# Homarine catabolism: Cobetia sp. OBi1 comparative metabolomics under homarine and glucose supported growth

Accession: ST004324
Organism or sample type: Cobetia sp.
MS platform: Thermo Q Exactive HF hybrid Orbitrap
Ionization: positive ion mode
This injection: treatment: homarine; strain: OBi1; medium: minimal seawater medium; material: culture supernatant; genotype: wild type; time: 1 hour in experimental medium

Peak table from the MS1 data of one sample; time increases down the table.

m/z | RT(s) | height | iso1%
73.066 | 5 | 1.5e5 | -
122.097 | 6 | 2.1e5 | -
109.077 | 6 | 2.1e5 | -
68.050 | 6 | 1.7e5 | -
84.081 | 6 | 1.5e5 | -
94.546 | 6 | 1.4e5 | -
128.144 | 6 | 1.4e5 | -
129.103 | 6 | 1.1e5 | -
140.144 | 6 | 9.8e4 | -
106.066 | 6 | 9.6e4 | -
122.007 | 7 | 1.5e5 | -
95.044 | 7 | 1.1e5 | -
227.997 | 7 | 5.4e4 | -
107.086 | 7 | 4.2e4 | -
147.113 | 8 | 1.5e5 | -
143.082 | 8 | 1.4e5 | -
136.022 | 8 | 1.4e5 | -
101.108 | 8 | 9.2e4 | -
133.134 | 8 | 7.7e4 | -
142.087 | 8 | 7.6e4 | -
143.118 | 8 | 7.3e4 | -
180.109 | 8 | 7.1e4 | -
168.069 | 8 | 5.6e4 | -
128.071 | 8 | 5.2e4 | -
128.954 | 8 | 5.0e4 | -
89.060 | 8 | 3.9e4 | -
73.040 | 9 | 1.6e5 | -
117.114 | 9 | 1.3e5 | -
159.113 | 9 | 4.7e4 | -
211.108 | 9 | 3.3e4 | -
382.131 | 9 | 1.4e5 | -
268.155 | 9 | 1.2e5 | -
257.153 | 9 | 1.1e5 | -
283.144 | 9 | 9.5e4 | -
312.229 | 9 | 6.0e4 | -
141.984 | 9 | 4.5e4 | -
151.112 | 9 | 4.1e4 | -
114.105 | 9 | 3.8e4 | -
164.971 | 9 | 3.2e4 | -
410.162 | 9 | 3.1e4 | -
121.029 | 9 | 3.0e4 | -
111.081 | 9 | 2.8e4 | -
165.091 | 9 | 2.8e4 | -
423.157 | 9 | 2.7e4 | -
363.088 | 9 | 2.3e4 | -
286.118 | 10 | 1.2e5 | -
369.135 | 10 | 1.1e5 | -
329.149 | 10 | 1.0e5 | -
108.081 | 10 | 8.5e4 | -
329.280 | 10 | 7.3e4 | -
708.513 | 10 | 6.4e4 | -
288.113 | 10 | 5.1e4 | -
95.069 | 10 | 4.1e4 | -
186.953 | 10 | 4.1e4 | -
135.102 | 10 | 4.0e4 | -
165.991 | 10 | 3.5e4 | -
358.234 | 10 | 3.4e4 | -
536.166 | 10 | 3.4e4 | -
126.077 | 10 | 3.1e4 | -
208.191 | 10 | 3.1e4 | -
209.154 | 10 | 2.4e4 | -
144.081 | 11 | 4.8e4 | -
384.359 | 11 | 4.6e4 | -
167.093 | 11 | 2.5e4 | -
139.112 | 11 | 2.4e4 | -
437.346 | 11 | 2.0e4 | -
396.395 | 12 | 5.2e4 | -
178.058 | 12 | 3.6e4 | -
270.149 | 12 | 3.6e4 | -
371.327 | 12 | 3.4e4 | -
255.075 | 12 | 2.9e4 | -
135.077 | 12 | 2.5e4 | -
136.062 | 13 | 2.8e4 | -
127.062 | 13 | 2.3e4 | -
312.196 | 14 | 1.5e5 | 13
286.160 | 14 | 6.2e4 | -
213.065 | 14 | 4.1e4 | -
126.078 | 14 | 3.4e4 | -
328.210 | 14 | 2.8e4 | -
185.129 | 14 | 2.7e4 | -
122.082 | 15 | 1.6e5 | -
130.066 | 15 | 3.7e4 | -
709.515 | 15 | 2.9e4 | -
171.138 | 15 | 2.9e4 | -
191.165 | 15 | 2.8e4 | -
142.159 | 15 | 2.7e4 | -
420.333 | 15 | 2.4e4 | -
241.111 | 16 | 8.4e4 | -
129.066 | 16 | 3.2e4 | -
102.056 | 16 | 2.0e4 | -
101.060 | 17 | 5.1e4 | -
342.108 | 17 | 3.6e4 | -
102.034 | 17 | 2.9e4 | -
137.096 | 17 | 2.3e4 | -
85.040 | 17 | 2.3e4 | -
113.046 | 17 | 2.3e4 | -
60.082 | 17 | 2.1e4 | -
165.139 | 17 | 2.0e4 | -
327.207 | 18 | 1.4e5 | -
158.097 | 18 | 7.4e4 | -
314.148 | 18 | 2.5e4 | -
125.096 | 18 | 2.5e4 | -
155.155 | 18 | 2.1e4 | -
349.166 | 19 | 2.3e4 | -
354.099 | 20 | 1.7e5 | -
141.102 | 20 | 2.1e4 | -
156.139 | 21 | 2.8e4 | -
122.548 | 21 | 2.4e4 | -
461.273 | 21 | 2.2e4 | -
144.928 | 21 | 2.2e4 | -
86.061 | 23 | 1.9e5 | -
94.046 | 23 | 1.6e5 | -
95.025 | 23 | 1.4e5 | -
305.190 | 23 | 4.1e4 | -
187.145 | 23 | 3.1e4 | -
521.170 | 23 | 3.0e4 | -
316.285 | 23 | 2.6e4 | -
127.062 | 23 | 2.4e4 | -
115.076 | 23 | 2.2e4 | -
100.040 | 23 | 2.1e4 | -
61.040 | 24 | 2.0e5 | -
122.082 | 24 | 1.9e5 | -
184.038 | 24 | 2.7e4 | -
138.092 | 24 | 2.3e4 | -
227.981 | 24 | 2.1e4 | -
60.065 | 25 | 1.9e5 | -
283.070 | 26 | 1.2e5 | -
299.044 | 26 | 4.2e4 | -
258.280 | 26 | 3.0e4 | -
153.103 | 26 | 2.3e4 | -
318.301 | 26 | 2.2e4 | -
167.107 | 26 | 2.2e4 | -
377.144 | 26 | 2.0e4 | -
125.083 | 28 | 1.7e5 | -
241.060 | 28 | 7.6e4 | -
243.055 | 28 | 3.4e4 | -
136.087 | 28 | 3.3e4 | -
207.124 | 28 | 2.8e4 | -
231.077 | 28 | 2.4e4 | -
229.200 | 28 | 2.1e4 | -
475.298 | 29 | 3.6e4 | -
721.507 | 29 | 2.1e4 | -
315.301 | 30 | 6.1e4 | -
275.278 | 30 | 3.0e4 | -
272.259 | 31 | 2.0e4 | -
250.051 | 32 | 4.0e4 | -
178.123 | 32 | 3.2e4 | -
339.088 | 32 | 3.1e4 | -
94.046 | 33 | 1.8e5 | -
105.045 | 33 | 7.4e4 | -
270.149 | 33 | 2.5e4 | -
166.050 | 33 | 2.2e4 | -
81.045 | 33 | 1.5e5 | -
339.182 | 34 | 8.2e4 | -
141.114 | 34 | 2.8e4 | -
358.130 | 34 | 2.3e4 | -
399.395 | 34 | 2.1e4 | -
132.102 | 35 | 1.6e5 | -
84.064 | 35 | 1.3e5 | -
208.155 | 35 | 2.7e4 | -
227.212 | 35 | 2.3e4 | -
162.103 | 35 | 2.3e4 | -
231.251 | 35 | 2.3e4 | -
261.076 | 36 | 3.0e4 | -
201.045 | 36 | 2.6e4 | -
209.154 | 36 | 2.5e4 | -
352.260 | 36 | 2.2e4 | -
137.071 | 36 | 2.0e4 | -
100.088 | 37 | 2.2e4 | -
114.559 | 37 | 2.2e4 | -
149.014 | 37 | 2.1e4 | -
358.234 | 39 | 2.3e4 | -
316.321 | 39 | 2.2e4 | -
227.974 | 39 | 2.1e4 | -
420.214 | 39 | 2.1e4 | -
398.041 | 41 | 2.1e4 | -
411.990 | 41 | 2.0e4 | -
279.060 | 42 | 3.3e4 | -
94.066 | 43 | 1.8e5 | -
261.121 | 43 | 2.8e4 | -
200.969 | 44 | 2.1e4 | -
71.061 | 45 | 2.1e5 | -
278.066 | 45 | 2.8e4 | -
85.040 | 45 | 2.0e4 | -
60.065 | 46 | 1.7e5 | -
107.086 | 46 | 2.3e4 | -
100.113 | 47 | 1.8e5 | -
86.061 | 47 | 1.5e5 | -
105.045 | 47 | 7.1e4 | -
272.970 | 47 | 6.7e4 | -
126.078 | 47 | 2.8e4 | -
138.066 | 48 | 3.3e4 | -
663.454 | 48 | 2.3e4 | -
500.191 | 48 | 2.1e4 | -
125.091 | 49 | 3.9e4 | -
139.050 | 49 | 3.1e4 | -
361.149 | 49 | 2.1e4 | -
230.093 | 50 | 2.6e4 | -
234.078 | 51 | 1.6e5 | -
84.064 | 51 | 1.4e5 | -
